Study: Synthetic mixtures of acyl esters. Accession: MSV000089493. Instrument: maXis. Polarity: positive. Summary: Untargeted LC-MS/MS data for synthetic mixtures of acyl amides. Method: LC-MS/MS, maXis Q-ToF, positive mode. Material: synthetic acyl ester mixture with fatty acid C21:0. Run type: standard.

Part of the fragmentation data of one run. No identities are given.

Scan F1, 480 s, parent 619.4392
large (over 25%): 619.4391. medium (5 to 25%): 617.5364	540.0021	328.3221	310.3128	296.2882	295.1537	209.0773.

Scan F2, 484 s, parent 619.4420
large (over 25%): 619.4376. medium (5 to 25%): 617.5479	540.0057	413.9789	327.3308	296.2966.

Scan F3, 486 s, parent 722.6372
large (over 25%): 722.6372	719.6102. medium (5 to 25%): 607.3871	551.3300. small (up to 5%): 720.5991	685.4310.

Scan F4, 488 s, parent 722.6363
large (over 25%): 722.6337. medium (5 to 25%): 719.6177	551.3243. small (up to 5%): 663.4515	495.2616.

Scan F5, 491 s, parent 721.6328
large (over 25%): 721.6328. medium (5 to 25%): 719.6072	718.6049. small (up to 5%): 718.5089	567.9527	551.3229	406.3000.

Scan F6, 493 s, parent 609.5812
large (over 25%): 313.3105	296.2969	295.2985	255.2340	237.2209	219.2099. medium (5 to 25%): 606.4284	331.3179	314.3082	297.2940	278.2901	277.2886	265.2528	256.2334	247.2394	241.2169	223.2028	220.2097	205.1931	199.1730	195.1749	185.1507	181.1593	171.1370	167.1420	165.1610	163.1489	155.1765	153.1258	151.1463	149.1300. small (up to 5%): 221.2242	206.1953	169.1908.

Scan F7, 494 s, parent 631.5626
large (over 25%): 631.5627. small (up to 5%): 589.5114.

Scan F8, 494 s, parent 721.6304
large (over 25%): 721.6306. medium (5 to 25%): 718.6093. small (up to 5%): 719.6045	495.2568	428.3850.

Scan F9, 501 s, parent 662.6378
large (over 25%): 350.3392. medium (5 to 25%): 351.3410. small (up to 5%): 352.3499.

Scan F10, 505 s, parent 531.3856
large (over 25%): 531.3862. small (up to 5%): 529.3732.

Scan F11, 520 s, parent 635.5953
large (over 25%): 263.2354	245.2252	165.1251	147.1149. medium (5 to 25%): 633.4517	281.2448	264.2369	246.2274	221.2253	207.1718	203.1788	193.1561	189.1611	181.1565	179.1760	179.1407	175.1457	167.1404	165.1616	163.1456	161.1304	155.1059	153.1245	151.1458	151.1097	149.1303. small (up to 5%): 323.2927	221.1879	219.2082	211.1694	197.1538	195.1685	190.1678	183.1344	169.1219	157.1222.

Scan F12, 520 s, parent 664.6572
large (over 25%): 352.3547. medium (5 to 25%): 353.3579	350.3388. small (up to 5%): 354.3627	313.3051	184.1667	156.1390.
